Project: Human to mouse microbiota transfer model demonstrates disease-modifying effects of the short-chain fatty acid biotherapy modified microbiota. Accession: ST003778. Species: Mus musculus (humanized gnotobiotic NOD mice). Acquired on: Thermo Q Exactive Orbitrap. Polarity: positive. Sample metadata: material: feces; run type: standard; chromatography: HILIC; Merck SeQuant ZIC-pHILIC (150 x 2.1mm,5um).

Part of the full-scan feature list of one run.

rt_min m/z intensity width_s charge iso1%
4.53 452.3571 9.1e4 40 - -
4.55 389.8125 9.9e4 14 - -
4.56 188.1650 2.3e5 27 - -
4.56 340.2039 1.2e5 4 - -
4.56 372.2498 9.5e4 29 - -
4.56 187.1447 7.6e4 19 - -
4.56 316.1892 7.5e4 5 - -
4.58 340.3278 1.7e5 5 - -
4.58 100.1120 1.6e5 9 - -
4.58 212.1287 1.3e5 32 - -
4.58 227.2123 9.8e4 4 - -
4.58 308.8862 8.8e4 35 - -
4.58 243.2069 7.6e4 14 - -
4.59 148.0636 1.5e5 8 - -
4.59 116.1072 1.0e5 37 - -
4.59 486.8671 8.0e4 36 - -
4.61 294.1326 2.0e5 56 - -
4.61 252.1583 1.3e5 20 - -
4.61 149.0732 8.5e4 8 - -
4.61 110.1047 7.8e4 16 - -
4.63 327.2019 2.4e5 17 - -
4.63 146.1179 1.5e5 32 - -
4.63 148.0551 1.2e5 9 - -
4.63 213.1236 8.5e4 32 - -
4.64 137.0825 3.8e5 9 - -
4.64 126.0665 3.1e5 7 - -
4.64 154.0979 2.8e5 9 - -
4.64 101.0711 2.4e5 4 - -
4.64 125.0712 2.0e5 11 - -
4.64 340.2261 1.9e5 27 - -
4.64 176.0931 1.7e5 8 - -
4.64 129.0660 1.5e5 16 - -
4.64 143.0817 1.4e5 13 - -
4.64 332.1869 1.2e5 28 - -
4.64 244.1548 1.1e5 15 - -
4.64 232.1190 1.1e5 12 - -
4.66 165.0779 2.8e5 7 - -
4.66 137.0964 1.6e5 40 - -
4.67 273.0973 1.0e5 15 - -
4.67 147.9597 8.7e4 30 - -
4.67 192.1239 7.9e4 18 - -
4.67 235.1700 7.4e4 14 - -
4.69 122.0715 3.9e5 11 - -
4.69 125.0825 2.4e5 5 - -
4.69 128.0821 2.1e5 9 - -
4.69 117.0661 1.6e5 12 - -
4.69 207.1240 1.0e5 9 - -
4.69 600.4061 7.4e4 10 - -
4.71 229.1550 8.0e4 33 - -
4.71 266.9151 7.7e4 16 - -
4.72 190.1443 4.0e5 30 - -
4.72 284.1795 1.7e5 19 - -
4.74 285.1818 9.0e4 9 - -
4.75 244.1187 1.2e5 30 - -
4.77 100.1120 1.6e5 8 - -
4.79 472.3769 1.8e5 25 - -
4.79 179.0708 1.6e5 33 - -
4.79 453.4099 1.5e5 32 - -
4.79 178.1233 7.7e4 22 - -
4.80 158.1180 3.5e5 44 - -
4.80 286.1865 9.5e4 18 - -
4.82 219.0635 2.2e5 19 - -
4.82 700.6267 1.0e5 16 - -
4.83 157.0863 2.9e5 39 - -
4.83 300.2155 1.7e5 17 - -
4.83 319.8957 1.4e5 22 - -
4.83 358.9183 1.1e5 41 - -
4.85 265.1072 1.3e5 27 - -
4.85 236.0739 8.0e4 10 - -
4.85 163.0588 7.6e4 7 - -
4.88 334.2225 8.7e4 11 - -
4.90 453.2781 1.3e5 34 - -
4.90 184.0609 8.1e4 6 - -
4.91 179.1286 2.3e5 23 - -
4.91 340.2266 1.4e5 6 - -
4.91 144.0812 1.0e5 85 - -
4.91 137.9842 8.4e4 22 - -
4.91 191.0733 7.8e4 4 - -
4.91 698.5451 7.4e4 23 - -
4.93 235.0557 2.8e5 9 - -
4.93 229.0477 2.1e5 10 - -
4.93 275.0483 1.9e5 7 - -
4.93 101.0234 1.7e5 10 - -
4.93 158.0968 9.0e4 18 - -
4.93 215.0778 8.7e4 34 - -
4.93 277.7316 8.1e4 6 - -
4.93 341.0199 7.6e4 5 - -
4.95 238.1433 1.8e5 11 - -
4.95 138.0916 8.4e4 11 - -
4.98 236.1500 1.4e5 9 - -
4.98 183.0656 8.8e4 58 - -
4.99 189.1029 3.4e5 18 - -
4.99 177.1029 2.3e5 10 - -
4.99 174.1493 1.9e5 24 - -
4.99 304.1396 1.8e5 22 - -
4.99 299.1490 1.5e5 5 - -
4.99 149.0733 1.3e5 17 - -
4.99 253.1286 1.3e5 20 - -
4.99 132.1135 1.2e5 11 - -
4.99 242.1752 1.0e5 7 - -
4.99 176.0712 8.7e4 18 - -
4.99 171.0656 8.3e4 5 - -
4.99 189.1116 7.9e4 8 - -
4.99 187.1083 7.8e4 12 - -
5.01 201.1127 3.5e5 9 - -
5.01 110.0715 3.5e5 7 - -
5.01 165.0774 3.4e5 7 - -
5.01 181.0848 3.1e5 6 - -
5.01 143.0707 3.1e5 9 - -
5.01 122.0715 3.1e5 7 - -
5.01 114.0664 3.0e5 8 - -
5.01 145.0974 2.6e5 8 - -
5.01 232.1912 2.6e5 7 - -
5.01 167.0912 2.5e5 9 - -
5.01 157.1228 2.4e5 17 - -
5.01 246.1340 2.4e5 12 - -
5.01 282.1720 2.3e5 5 - -
5.01 261.1205 2.3e5 9 - -
5.01 160.0973 2.2e5 41 - -
5.01 209.1025 2.2e5 13 - -
5.01 225.1335 2.1e5 6 - -
5.01 97.0762 2.1e5 7 - -
5.01 127.0868 2.0e5 13 - -
5.01 246.1706 2.0e5 5 - -
5.01 139.0757 2.0e5 9 - -
5.01 148.0558 1.9e5 12 - -
5.01 225.1113 1.9e5 13 - -
5.01 100.0394 1.8e5 16 - -
5.01 149.0963 1.7e5 13 - -
5.01 244.1547 1.6e5 7 - -
5.01 202.1086 1.6e5 34 - -
5.01 156.1387 1.6e5 31 - -
5.01 220.1549 1.5e5 9 - -
5.01 185.1290 1.5e5 23 - -
5.01 200.1287 1.5e5 13 - -
5.01 129.0661 1.4e5 11 - -
5.01 230.1392 1.3e5 11 - -
5.01 260.1498 1.3e5 19 - -
5.01 154.1229 1.3e5 43 - -
5.01 342.2653 1.3e5 10 - -
5.01 114.0552 1.2e5 18 - -
5.01 234.1129 1.2e5 19 - -
5.01 131.0858 1.1e5 11 - -
5.01 135.0643 1.1e5 31 - -
5.01 153.1025 1.1e5 30 - -
5.01 206.1394 1.1e5 16 - -
5.01 107.0704 1.0e5 12 - -
5.01 157.0974 1.0e5 41 - -
5.01 364.1977 1.0e5 5 - -
5.01 243.1224 9.3e4 7 - -
5.01 203.1072 9.2e4 26 - -
5.01 340.1928 8.8e4 8 - -
5.01 205.0864 7.7e4 11 - -
5.03 232.1188 4.0e5 5 - -
5.03 123.0807 3.9e5 6 - -
5.03 261.1332 3.8e5 7 - -
5.03 140.1073 3.8e5 7 - -
5.03 95.0857 3.7e5 6 - -
5.03 125.0964 3.7e5 9 - -
5.03 153.0914 3.5e5 15 - -
5.03 227.1286 3.4e5 5 - -
5.03 142.0866 3.2e5 37 - -
5.03 132.0811 3.1e5 18 - -
5.03 199.0972 2.9e5 8 - -
5.03 176.1287 2.9e5 6 - -
5.03 113.0963 2.9e5 4 - -
5.03 127.0757 2.9e5 7 - -
5.03 144.1023 2.9e5 11 - -
5.03 312.2021 2.6e5 10 - -
5.03 245.1389 2.3e5 5 - -
5.03 257.1005 2.0e5 8 - -
5.03 209.0799 2.0e5 8 - -
5.03 241.1073 1.9e5 8 - -
5.03 215.1396 1.9e5 7 - -
5.03 243.0865 1.8e5 4 - -
5.03 285.1326 1.8e5 7 - -
5.03 132.1022 1.7e5 6 - -
5.03 252.1234 1.7e5 13 - -
5.03 211.0958 1.6e5 9 - -
5.03 358.2078 1.6e5 5 - -
5.03 270.1552 1.5e5 20 - -
5.03 184.0975 1.4e5 14 - -
5.03 307.1154 1.4e5 5 - -
5.03 280.1763 1.4e5 5 - -
5.03 128.1073 1.4e5 18 - -
5.03 196.0972 1.4e5 11 - -
5.03 182.1180 1.4e5 12 - -
5.03 138.1129 1.3e5 7 - -
5.03 221.1388 1.3e5 9 - -
5.03 278.1603 1.3e5 7 - -
5.03 462.3510 1.2e5 15 - -
5.03 210.1126 1.2e5 34 - -
5.03 215.0705 1.2e5 15 - -
5.03 109.0649 1.1e5 6 - -
5.03 679.5724 1.0e5 12 - -
5.03 226.1076 1.0e5 25 - -
5.03 242.1389 9.5e4 10 - -
5.03 146.0967 9.4e4 17 - -
5.03 224.0916 9.3e4 8 - -
5.03 125.1076 9.0e4 21 - -
